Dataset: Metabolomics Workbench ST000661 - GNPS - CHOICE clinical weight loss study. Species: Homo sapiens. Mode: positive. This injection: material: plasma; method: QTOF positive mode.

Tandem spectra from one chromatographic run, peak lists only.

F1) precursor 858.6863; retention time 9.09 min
116.9686 11
125.0006 2
184.0731 30
195.0361 100
585.4487 4
597.4951 3
599.5052 1
646.6332 2
758.5024 3
793.5650 3
798.6693 2
841.7139 4
853.7263 8

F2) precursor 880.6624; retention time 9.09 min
184.0738 4
195.0358 3
217.0179 9
569.4574 3
573.4873 2
597.4833 4
598.4894 10
599.5122 2
602.5230 2
623.5012 5
686.5596 2
686.6360 100
821.6185 4
880.6724 34

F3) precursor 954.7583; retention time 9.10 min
184.0756 6
339.2932 20
431.3492 5
503.3952 17
575.4949 8
577.5213 35
593.2512 6
601.5140 9
604.5428 6
655.5049 19
657.5156 7
760.5828 100
941.7071 40
951.7406 11

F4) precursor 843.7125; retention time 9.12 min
184.0735 5
195.0320 2
277.2169 11
277.2319 2
549.4802 15
561.4489 8
587.4681 36
589.4871 17
615.4986 12
776.5321 2
783.4776 3
785.5914 4
841.0405 2
843.7062 100

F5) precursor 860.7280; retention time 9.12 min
184.0730 7
195.0361 17
196.0395 4
277.2168 3
549.4861 9
563.4810 3
575.5013 4
577.5126 3
587.4631 13
589.4820 10
615.4998 3
800.4396 6
843.6990 23
860.7252 100

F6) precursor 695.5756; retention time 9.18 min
135.1181 1
147.1194 2
161.1299 1
175.1491 1
243.2110 1
259.2406 1
309.2418 16
327.2501 24
369.3503 18
407.2559 1
579.5314 1
580.5370 100

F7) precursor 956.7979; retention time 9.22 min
437.3212 7
577.5150 33
603.5306 71
605.5527 8
611.4604 9
621.4853 8
635.4648 6
639.4891 7
645.4844 43
647.5005 100
665.5097 6
903.7376 9
921.7501 15
939.7084 19

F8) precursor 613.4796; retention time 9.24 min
195.0340 2
277.2066 3
277.2183 4
613.4788 100

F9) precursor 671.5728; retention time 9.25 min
95.0846 1
135.1187 2
137.1357 1
161.1316 2
243.2163 3
259.2428 2
285.2369 6
285.2545 2
303.2495 15
367.3304 1
369.3525 28
636.5844 2
669.4384 2
671.5825 100

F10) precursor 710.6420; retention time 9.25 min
121.1042 3
279.2277 4
341.1949 4
367.3399 14
369.3538 81
409.3274 23
411.3487 32
523.4650 3
605.5433 15
647.5719 8
675.6371 6
692.6321 8
692.6875 22
710.6404 100

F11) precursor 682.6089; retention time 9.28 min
217.1925 4
243.2070 8
247.2430 4
279.2267 8
310.0424 6
366.1636 3
367.3185 5
367.3388 27
369.3534 100
385.3400 3
385.3586 12
622.3105 12
647.5516 3
647.5764 34

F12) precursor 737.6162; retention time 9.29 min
59.0655 4
369.2442 2
370.3513 3
431.2779 2
432.2859 4
438.3651 2
440.3922 2
520.4391 1
579.5305 2
684.5798 3
702.5795 11
720.6047 2
735.2952 2
737.6113 100

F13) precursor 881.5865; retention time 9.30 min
195.0365 28
217.0171 4
217.0281 3
319.2213 2
525.4641 3
552.5049 3
599.5024 19
603.5314 5
687.4456 3
687.5677 100
821.6454 4
822.6386 2
863.3979 3
881.5890 74

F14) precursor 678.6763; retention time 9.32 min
163.1477 2
184.0863 1
252.2662 2
264.2681 35
264.2929 2
292.2991 3
328.3069 2
328.3243 2
580.5369 7
630.6563 4
642.6584 15
660.6614 100
678.6711 43

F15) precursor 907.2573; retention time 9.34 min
207.0316 2
221.0825 3
281.0548 3
295.1040 2
341.0201 4
342.0172 4
355.0676 8
356.0649 3
356.0802 3
429.0871 10
430.0876 12
890.2355 2
895.7318 6
907.2573 100

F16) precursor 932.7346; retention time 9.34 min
587.4707 8
604.5434 10
605.5422 10
611.4585 10
621.4855 100
621.5207 13
623.5022 69
631.4857 20
632.4911 8
633.5088 24
649.5019 7
897.7352 10
915.7005 32
915.7312 16

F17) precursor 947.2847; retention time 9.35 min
59.0630 6
623.4853 3
947.2808 100

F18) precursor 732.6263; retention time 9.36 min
69.0484 17
161.1298 12
184.0736 68
308.3028 23
367.3372 6
369.3520 100
466.4675 21
672.5774 17
697.6558 26
714.6322 9
715.5931 26

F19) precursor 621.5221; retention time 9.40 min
151.0738 15
193.0611 2
195.0351 7
215.1525 2
243.0980 5
299.1676 13
324.9069 2
415.3549 20
416.3541 1
416.3729 8
427.3008 5
453.1222 4
509.1789 5
621.5201 100

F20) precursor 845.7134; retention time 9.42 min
195.0325 4
221.0496 5
277.2155 11
473.3249 6
551.5027 25
589.4815 76
687.5602 3
743.6244 14
785.6632 23
787.5910 4
803.6824 4
827.7018 7
827.7341 4
845.7130 100

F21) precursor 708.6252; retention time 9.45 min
277.2161 2
295.2197 5
369.3299 10
369.3533 30
369.3773 2
663.5644 10
708.6169 100

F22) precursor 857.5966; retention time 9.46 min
116.9686 10
195.0356 96
537.2598 4
599.5453 3
601.5123 5
674.5286 3
762.5137 9
773.5261 6
774.5532 6
797.3708 3
797.4604 5
797.4807 5
822.5999 5
857.5978 100

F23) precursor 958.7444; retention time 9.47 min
465.3553 2
605.5419 5
605.5670 3
613.4909 5
623.4996 8
637.4865 5
647.5017 17
649.5150 19
661.4912 1
671.5363 2
764.5902 2
923.7291 3
941.7126 11
958.7524 100

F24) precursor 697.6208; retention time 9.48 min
59.0634 6
59.0708 4
151.0749 3
165.1150 1
225.2528 8
227.1002 5
400.3608 2
415.3662 8
431.3213 5
433.3582 3
582.5363 16
697.6158 100

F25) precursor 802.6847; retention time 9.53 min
184.0732 18
284.2944 5
505.4243 8
520.5078 44
522.5223 51
538.5173 9
540.5312 22
546.5237 5
548.5310 5
601.5145 13
784.5823 25
784.7521 34
785.6591 7
802.6832 100

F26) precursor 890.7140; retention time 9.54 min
545.4537 2
569.4558 1
571.4677 5
575.5013 1
577.5175 7
591.4943 15
593.4598 1
595.4688 2
603.5307 3
617.5123 11
619.4699 2
873.7013 3
873.7560 4
890.7044 100

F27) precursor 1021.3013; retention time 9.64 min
59.0649 3
633.1705 1
633.1918 1
960.9842 10
1003.1875 11
1021.2980 100

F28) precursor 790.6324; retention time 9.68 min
313.2762 4
491.4072 19
493.4245 31
495.4397 10
517.4250 43
519.4387 12
545.4570 7
547.4692 8
549.4855 11
573.4857 5
575.5018 100
577.5167 4
603.5320 13
773.6611 7

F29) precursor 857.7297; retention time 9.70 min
59.0638 6
195.0360 9
537.4805 3
560.4879 3
562.4888 5
602.5264 4
762.5291 4
774.5394 7
792.5569 6
821.6609 9
822.6002 8
827.6536 5
840.6693 3
857.7258 100

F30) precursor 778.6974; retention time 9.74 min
221.0477 22
461.2935 7
473.3289 29
479.4089 8
505.4225 15
507.4369 10
522.5204 25
540.5281 7
563.4957 11
577.5164 37
725.6025 11
743.6172 100
760.7516 10
761.6267 12

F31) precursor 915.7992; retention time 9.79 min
547.4741 10
548.4774 7
601.5139 23
602.5192 61
603.5247 100
604.5303 98
605.5406 30
606.5438 21
614.4839 9
615.4948 6
616.4968 14
622.4895 7
648.5004 7
898.7462 55

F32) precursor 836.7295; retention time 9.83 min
184.0725 9
495.4381 17
519.4313 13
521.4572 18
523.4699 17
547.4699 17
549.4864 54
551.4990 54
563.4844 5
575.5005 24
577.5141 13
777.5872 6
819.7000 7
836.7260 100

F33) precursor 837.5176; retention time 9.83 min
448.9965 4
463.4969 2
549.4911 3
577.5110 2
743.4427 3
819.0302 1
837.5179 100

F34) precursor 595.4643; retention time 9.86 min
93.0695 4
171.1119 1
177.1623 3
235.1561 4
253.1934 3
267.2098 4
307.2495 1
345.2568 2
357.0723 5
401.1960 23
595.4682 100

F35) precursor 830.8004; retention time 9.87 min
519.4398 13
521.4522 38
531.4381 15
533.4537 26
535.4714 33
545.4521 15
547.4673 33
550.5554 13
559.4682 27
571.4683 15
573.4838 79
575.4984 100
601.5156 41
813.6959 14

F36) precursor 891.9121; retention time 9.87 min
575.4913 13
576.4950 13
576.5143 20
577.5071 35
578.5135 32
591.4899 11
601.5235 14
602.5220 55
603.5201 100
604.5242 93
605.5334 26
873.7193 26
874.7335 17
888.8699 26

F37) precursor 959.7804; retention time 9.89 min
59.0645 6
575.3651 1
647.4955 1
874.6925 12
899.6589 1
899.7079 3
899.7465 1
901.7126 3
923.7050 10
959.7746 100

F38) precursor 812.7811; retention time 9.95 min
184.0743 58
185.0763 5
186.0807 4
262.2529 3
264.2708 6
526.3992 4
530.5220 9
535.4871 4
551.4956 12
617.9980 10
627.5177 3
629.5157 3
794.7131 4
812.7715 100

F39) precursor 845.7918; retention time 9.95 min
546.4572 18
547.4698 61
548.4730 100
549.4852 23
550.4883 43
571.4687 18
572.4726 37
573.4852 36
574.4883 73
576.5035 13
599.5005 28
600.5042 66
602.5189 11
828.7105 58

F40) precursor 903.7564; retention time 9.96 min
263.2371 12
287.2358 9
337.2740 11
549.4707 6
571.4680 18
573.4843 100
575.4995 21
597.4825 6
599.4999 99
601.5185 14
623.4965 20
853.7226 19
885.7343 12
886.7006 7

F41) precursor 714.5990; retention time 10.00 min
79.0605 3
135.1169 5
147.1156 1
159.1193 2
161.1340 4
197.0786 2
215.1844 3
257.2231 1
259.2439 3
287.2736 8
367.3340 21
369.3493 100
385.3464 21
714.5997 40

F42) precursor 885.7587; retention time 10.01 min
59.0656 2
562.4948 2
563.4855 1
564.4952 1
595.4712 3
597.4752 2
599.5029 4
605.5073 4
619.4645 3
621.4720 1
626.5018 1
868.7208 3
875.7039 32
885.7509 100

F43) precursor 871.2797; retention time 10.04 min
243.2107 4
261.2213 7
313.2737 4
337.2744 4
571.4703 12
573.4859 83
575.5016 100
576.5052 3
597.4863 74
599.5011 26
601.5183 5
835.7130 7
853.7245 45
854.7283 4

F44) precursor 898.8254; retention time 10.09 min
576.5047 14
577.5090 17
597.4838 12
598.4891 49
599.4952 71
600.5055 62
601.5106 93
602.5195 63
603.5231 71
624.5020 9
625.5086 13
627.5228 11
863.7387 10
881.7468 100

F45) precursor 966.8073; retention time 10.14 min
339.2886 3
429.3748 6
430.3776 8
489.4366 3
575.5094 2
577.5174 14
601.5152 15
622.2917 2
625.5186 8
647.5104 6
649.5187 5
653.5482 3
655.5660 3
966.8074 100

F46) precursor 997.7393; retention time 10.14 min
195.0362 36
295.2453 7
314.2536 6
339.2907 7
648.4891 7
649.5178 61
650.5187 100
651.5314 52
651.5606 14
652.5332 93
697.5128 6
698.5078 7
698.5545 7
980.7643 24

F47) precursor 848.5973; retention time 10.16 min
547.4715 10
548.4745 26
549.4830 59
550.4903 91
551.4924 83
573.4865 27
574.4912 78
575.4947 100
576.5051 69
577.5092 64
602.5205 30
603.5256 24
830.7225 6
831.7328 17

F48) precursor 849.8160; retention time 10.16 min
548.4739 12
549.4802 37
550.4874 67
551.4927 93
552.4960 68
574.4918 40
575.4929 100
576.4995 98
577.5082 69
578.5109 63
602.5222 10
603.5258 18
604.5288 19
832.7328 25

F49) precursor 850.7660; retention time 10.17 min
549.4843 6
550.4871 12
551.4902 17
552.4969 15
553.4999 9
574.4877 5
575.4932 13
576.4971 18
577.5063 20
578.5132 11
579.5161 10
604.5296 5
833.7377 3
850.7635 100

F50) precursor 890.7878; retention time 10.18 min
262.2518 4
264.2675 43
364.3585 6
575.5018 29
575.7411 4
577.5192 82
579.5358 100
586.5917 29
589.4696 4
603.5413 20
616.5117 6
617.5275 9
855.7499 7
873.7538 24

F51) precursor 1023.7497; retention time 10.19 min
116.9698 5
134.9797 4
168.9893 6
195.0367 100
203.1073 1
601.5084 4
677.5519 7
877.7473 20
951.7405 39
951.8251 5
1023.7509 57

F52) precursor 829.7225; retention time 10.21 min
184.0723 3
261.2208 6
299.1253 2
313.2737 1
499.4559 3
517.4595 1
550.4014 1
551.4991 13
563.4112 2
573.4850 20
575.5161 2
601.5358 1
811.7090 6
829.7128 100

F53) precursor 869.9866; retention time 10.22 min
149.1305 14
262.2587 25
264.2687 83
265.2689 71
266.2783 40
364.3879 22
587.6006 28
588.5909 18
588.6115 18
589.5889 28
598.4899 28
599.4963 47
612.6036 28
851.7535 100

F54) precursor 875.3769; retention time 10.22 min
574.4879 17
575.4974 41
576.5052 88
577.5081 100
578.5187 14
579.5270 14
599.5010 13
600.5059 59
601.5078 78
602.5190 12
603.5241 10
839.7318 6
857.7463 53
873.7810 4

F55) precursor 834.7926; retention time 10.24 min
225.2205 2
263.2365 3
535.4710 40
537.4868 98
547.4720 5
549.4848 20
561.4868 100
563.5016 37
575.5018 100
577.5175 8
589.5165 8
603.5311 1
817.7253 5
832.0988 2

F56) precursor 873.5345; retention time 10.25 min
261.2205 7
313.2736 6
573.4850 46
574.4902 34
575.5021 100
576.5044 83
577.5172 56
578.5201 47
599.5015 86
600.5047 74
601.5184 15
602.5222 13
855.7408 28
856.7445 45

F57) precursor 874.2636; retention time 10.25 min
261.2213 5
313.2733 4
573.4863 21
574.4895 44
575.5017 50
576.5050 100
577.5159 32
578.5202 60
599.5014 44
600.5052 100
601.5153 7
602.5189 17
838.7318 8
856.7463 49

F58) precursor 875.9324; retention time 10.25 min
574.4883 23
575.4952 51
576.5028 79
577.5100 96
578.5159 100
579.5233 56
580.5276 44
600.5052 40
601.5092 85
602.5128 86
603.5227 14
604.5264 11
840.7443 11
858.7521 80

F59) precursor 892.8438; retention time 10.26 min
262.2526 9
264.2673 5
392.3865 2
575.5058 2
577.5163 16
603.5428 2
612.6013 15
619.5339 4
827.6596 2
857.7022 3
874.8817 1
875.7706 4
878.7346 2
892.8420 100

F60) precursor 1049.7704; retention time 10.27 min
116.9707 6
134.9815 2
168.9845 2
195.0359 100
649.5110 3
888.8310 2
891.7313 3
903.6980 3
903.7298 3
905.7388 3
929.7377 3
989.7453 5
1046.3873 2
1049.7631 86
